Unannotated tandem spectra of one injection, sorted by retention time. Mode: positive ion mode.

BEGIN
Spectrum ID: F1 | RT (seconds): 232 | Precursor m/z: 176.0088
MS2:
Mz 76.9964 Int 6
Mz 86.0039 Int 42
Mz 86.9925 Int 33
Mz 95.0084 Int 100
Mz 95.1195 Int 6
Mz 95.9992 Int 37
Mz 104.0150 Int 47
Mz 107.0014 Int 19
Mz 113.0175 Int 9
Mz 115.9882 Int 11
Mz 116.0066 Int 26
Mz 116.1037 Int 6
Mz 119.9176 Int 5
Mz 125.0099 Int 11
Mz 156.9839 Int 9
END

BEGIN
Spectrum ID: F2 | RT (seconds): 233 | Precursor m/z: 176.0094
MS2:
Mz 77.9885 Int 4
Mz 86.0029 Int 6
Mz 95.0082 Int 100
Mz 96.0007 Int 10
Mz 97.0046 Int 6
Mz 99.1125 Int 2
Mz 100.9365 Int 3
Mz 102.9434 Int 4
Mz 103.9054 Int 3
Mz 104.0129 Int 24
Mz 104.1075 Int 3
Mz 108.0097 Int 4
Mz 109.9849 Int 4
Mz 116.0056 Int 31
Mz 117.9972 Int 4
Mz 125.0112 Int 14
Mz 145.9976 Int 5
END

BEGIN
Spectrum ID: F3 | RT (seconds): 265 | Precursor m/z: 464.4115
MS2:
Mz 119.0864 Int 4
Mz 123.0797 Int 4
Mz 132.0579 Int 2
Mz 147.0811 Int 21
Mz 148.0826 Int 4
Mz 165.0910 Int 6
Mz 282.3182 Int 4
Mz 300.3279 Int 100
Mz 301.3319 Int 12
Mz 464.4116 Int 5
END

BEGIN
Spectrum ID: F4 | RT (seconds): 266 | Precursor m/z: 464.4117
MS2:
Mz 71.0824 Int 2
Mz 91.0567 Int 2
Mz 107.0499 Int 4
Mz 119.0850 Int 4
Mz 147.0811 Int 26
Mz 148.0835 Int 4
Mz 165.0911 Int 13
Mz 282.3175 Int 4
Mz 300.2838 Int 5
Mz 300.3278 Int 100
Mz 301.3329 Int 12
Mz 464.4158 Int 4
END

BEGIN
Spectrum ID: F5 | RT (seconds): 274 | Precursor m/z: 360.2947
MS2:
Mz 71.0845 Int 6
Mz 79.0213 Int 100
Mz 80.9476 Int 4
Mz 81.0203 Int 6
Mz 83.0765 Int 5
Mz 84.0819 Int 6
Mz 95.0845 Int 5
Mz 97.0645 Int 6
Mz 97.1044 Int 11
Mz 121.1018 Int 9
Mz 125.1318 Int 5
Mz 139.0936 Int 6
Mz 139.1138 Int 10
Mz 149.1185 Int 4
Mz 153.1339 Int 6
Mz 195.1855 Int 13
Mz 240.2611 Int 5
Mz 247.2453 Int 23
Mz 265.2248 Int 5
Mz 265.2598 Int 28
Mz 282.2791 Int 57
Mz 283.2778 Int 9
END

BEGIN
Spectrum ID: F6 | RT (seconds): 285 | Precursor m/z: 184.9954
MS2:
Mz 76.9301 Int 6
Mz 78.0116 Int 8
Mz 93.9582 Int 9
Mz 108.9178 Int 9
Mz 108.9806 Int 8
Mz 123.9073 Int 10
Mz 151.9131 Int 10
Mz 153.9336 Int 7
Mz 153.9602 Int 100
Mz 154.9307 Int 10
Mz 155.8963 Int 8
Mz 156.9437 Int 30
Mz 163.9496 Int 15
Mz 166.9257 Int 15
Mz 166.9427 Int 20
Mz 168.9205 Int 12
Mz 170.9400 Int 7
Mz 176.9374 Int 6
Mz 180.9481 Int 6
Mz 180.9695 Int 7
END

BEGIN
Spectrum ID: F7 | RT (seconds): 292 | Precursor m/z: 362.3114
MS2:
Mz 79.0190 Int 29
Mz 102.0915 Int 5
Mz 116.1073 Int 3
Mz 165.1105 Int 3
Mz 284.2915 Int 100
Mz 285.2927 Int 12
Mz 298.8823 Int 4
Mz 325.3091 Int 3
END

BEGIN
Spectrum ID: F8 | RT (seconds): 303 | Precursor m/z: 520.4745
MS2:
Mz 85.1030 Int 2
Mz 119.0858 Int 5
Mz 147.0820 Int 19
Mz 148.0844 Int 2
Mz 165.0922 Int 6
Mz 338.3841 Int 5
Mz 356.3928 Int 100
Mz 357.3962 Int 20
Mz 520.4774 Int 12
END

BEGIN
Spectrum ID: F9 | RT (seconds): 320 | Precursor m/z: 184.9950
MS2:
Mz 78.0127 Int 29
Mz 92.9476 Int 10
Mz 103.9518 Int 8
Mz 108.9225 Int 6
Mz 123.9252 Int 9
Mz 133.9975 Int 13
Mz 136.9191 Int 11
Mz 137.9255 Int 23
Mz 138.9228 Int 6
Mz 139.9213 Int 21
Mz 140.9322 Int 8
Mz 143.9231 Int 13
Mz 153.9570 Int 100
Mz 154.9321 Int 15
Mz 154.9926 Int 14
Mz 155.9467 Int 12
Mz 156.9431 Int 28
Mz 158.9417 Int 7
Mz 163.9522 Int 13
Mz 166.9421 Int 6
Mz 167.9394 Int 7
Mz 178.9265 Int 6
END

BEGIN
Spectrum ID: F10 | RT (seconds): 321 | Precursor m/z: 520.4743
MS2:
Mz 91.0590 Int 3
Mz 107.0477 Int 2
Mz 119.1287 Int 2
Mz 123.0852 Int 4
Mz 147.0797 Int 32
Mz 165.0879 Int 7
Mz 166.0934 Int 2
Mz 338.3749 Int 4
Mz 356.3328 Int 3
Mz 356.3867 Int 100
Mz 357.3915 Int 10
Mz 520.4688 Int 6
END

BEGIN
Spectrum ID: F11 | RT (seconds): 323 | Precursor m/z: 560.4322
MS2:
Mz 91.0537 Int 4
Mz 97.0648 Int 3
Mz 105.0671 Int 7
Mz 107.0482 Int 4
Mz 107.0851 Int 3
Mz 129.0711 Int 5
Mz 134.1005 Int 3
Mz 142.0764 Int 6
Mz 143.0809 Int 4
Mz 144.0624 Int 5
Mz 157.0984 Int 3
Mz 175.1093 Int 4
Mz 209.1145 Int 3
Mz 280.2956 Int 3
Mz 281.3040 Int 3
Mz 282.3157 Int 4
Mz 456.4354 Int 3
Mz 498.4305 Int 100
Mz 499.4351 Int 28
Mz 542.4186 Int 41
Mz 543.4238 Int 9
Mz 560.4318 Int 31
END

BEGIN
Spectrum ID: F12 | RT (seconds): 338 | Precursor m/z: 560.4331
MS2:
Mz 91.0551 Int 3
Mz 105.0720 Int 3
Mz 129.0677 Int 3
Mz 131.0862 Int 3
Mz 133.1002 Int 6
Mz 142.0796 Int 4
Mz 144.0650 Int 9
Mz 157.1052 Int 2
Mz 161.0977 Int 2
Mz 175.1099 Int 3
Mz 282.3159 Int 9
Mz 350.3393 Int 2
Mz 351.3449 Int 4
Mz 368.3216 Int 3
Mz 402.3759 Int 2
Mz 482.5199 Int 4
Mz 498.4301 Int 50
Mz 499.4338 Int 18
Mz 514.4281 Int 5
Mz 542.4216 Int 100
Mz 543.4260 Int 20
Mz 560.4360 Int 24
END

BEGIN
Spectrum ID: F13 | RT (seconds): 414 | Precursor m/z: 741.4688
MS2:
Mz 147.1149 Int 3
Mz 251.0471 Int 5
Mz 307.1096 Int 8
Mz 327.0732 Int 9
Mz 383.1474 Int 32
Mz 384.1450 Int 5
Mz 439.2076 Int 42
Mz 440.2128 Int 18
Mz 495.2012 Int 4
Mz 495.2730 Int 80
Mz 496.2757 Int 21
Mz 497.2802 Int 3
Mz 551.3344 Int 59
Mz 552.3425 Int 9
Mz 607.3983 Int 61
Mz 608.3990 Int 18
Mz 609.4034 Int 5
Mz 625.0872 Int 2
Mz 663.4624 Int 100
Mz 664.4650 Int 26
Mz 665.4426 Int 4
Mz 685.4474 Int 7
END

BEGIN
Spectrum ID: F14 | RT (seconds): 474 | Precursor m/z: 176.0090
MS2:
Mz 76.9970 Int 7
Mz 77.9873 Int 4
Mz 86.0032 Int 34
Mz 86.9931 Int 10
Mz 95.0090 Int 100
Mz 95.0934 Int 2
Mz 95.9991 Int 10
Mz 104.0131 Int 55
Mz 105.0113 Int 3
Mz 107.0002 Int 6
Mz 107.9989 Int 2
Mz 116.0046 Int 38
Mz 116.9939 Int 5
Mz 118.0001 Int 2
Mz 125.0103 Int 15
Mz 126.0028 Int 2
Mz 146.0051 Int 9
END

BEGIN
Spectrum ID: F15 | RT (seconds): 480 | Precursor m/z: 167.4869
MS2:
Mz 84.9585 Int 14
Mz 88.0094 Int 21
Mz 91.9848 Int 24
Mz 93.9836 Int 25
Mz 95.0041 Int 22
Mz 99.9997 Int 89
Mz 101.0023 Int 28
Mz 101.9972 Int 100
Mz 102.9646 Int 14
Mz 103.9818 Int 29
Mz 108.0204 Int 32
Mz 109.0038 Int 15
Mz 111.0015 Int 24
Mz 117.0188 Int 40
Mz 117.0463 Int 19
Mz 121.9860 Int 15
Mz 122.9802 Int 14
Mz 138.0217 Int 10
Mz 138.9941 Int 22
Mz 140.9828 Int 16
Mz 155.0209 Int 12
Mz 160.9346 Int 11
END

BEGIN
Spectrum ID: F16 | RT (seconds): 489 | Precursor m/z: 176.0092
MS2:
Mz 76.9934 Int 8
Mz 77.9783 Int 3
Mz 81.0130 Int 6
Mz 85.9879 Int 4
Mz 86.0026 Int 21
Mz 86.9918 Int 13
Mz 87.9936 Int 8
Mz 90.0374 Int 4
Mz 95.0076 Int 100
Mz 95.0531 Int 5
Mz 95.9970 Int 20
Mz 97.9934 Int 3
Mz 104.0114 Int 36
Mz 116.0029 Int 41
Mz 118.0023 Int 8
Mz 120.0015 Int 3
Mz 120.9651 Int 2
Mz 125.0095 Int 16
Mz 126.0000 Int 3
Mz 136.9566 Int 3
Mz 137.0019 Int 3
Mz 146.0060 Int 6
END

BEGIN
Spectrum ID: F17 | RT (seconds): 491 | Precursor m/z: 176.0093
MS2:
Mz 70.9849 Int 4
Mz 76.9876 Int 4
Mz 77.9853 Int 11
Mz 86.0022 Int 48
Mz 86.0534 Int 6
Mz 86.9936 Int 6
Mz 94.9824 Int 5
Mz 95.0088 Int 100
Mz 95.0678 Int 8
Mz 96.0003 Int 19
Mz 96.1141 Int 2
Mz 96.9678 Int 5
Mz 104.0138 Int 75
Mz 106.9995 Int 7
Mz 110.9865 Int 6
Mz 116.0051 Int 17
Mz 118.0008 Int 9
Mz 125.0102 Int 9
Mz 137.0051 Int 6
Mz 146.0037 Int 4
END

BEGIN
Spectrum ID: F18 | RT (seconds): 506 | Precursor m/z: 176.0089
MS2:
Mz 77.9884 Int 7
Mz 86.0033 Int 41
Mz 86.9922 Int 15
Mz 95.0085 Int 100
Mz 95.0632 Int 3
Mz 95.9967 Int 7
Mz 100.9391 Int 5
Mz 102.9538 Int 8
Mz 104.0138 Int 36
Mz 107.9899 Int 4
Mz 116.0044 Int 34
Mz 125.0089 Int 32
Mz 134.9825 Int 7
Mz 136.9547 Int 7
Mz 146.0054 Int 11
END

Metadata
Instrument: Maxis II HD Bruker q-TOF
Study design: A spectral library of natural product standards from the NIH NGC collection, analysed by untargeted LC-MS/MS in positive ionization mode. Each run is a pooled well of pure compounds from a 96-well plate, so there are no experimental groups to compare.
Run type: standard
Material: 3-methyl-3,4-dihydro-1H-isochromen-8-ol
Title: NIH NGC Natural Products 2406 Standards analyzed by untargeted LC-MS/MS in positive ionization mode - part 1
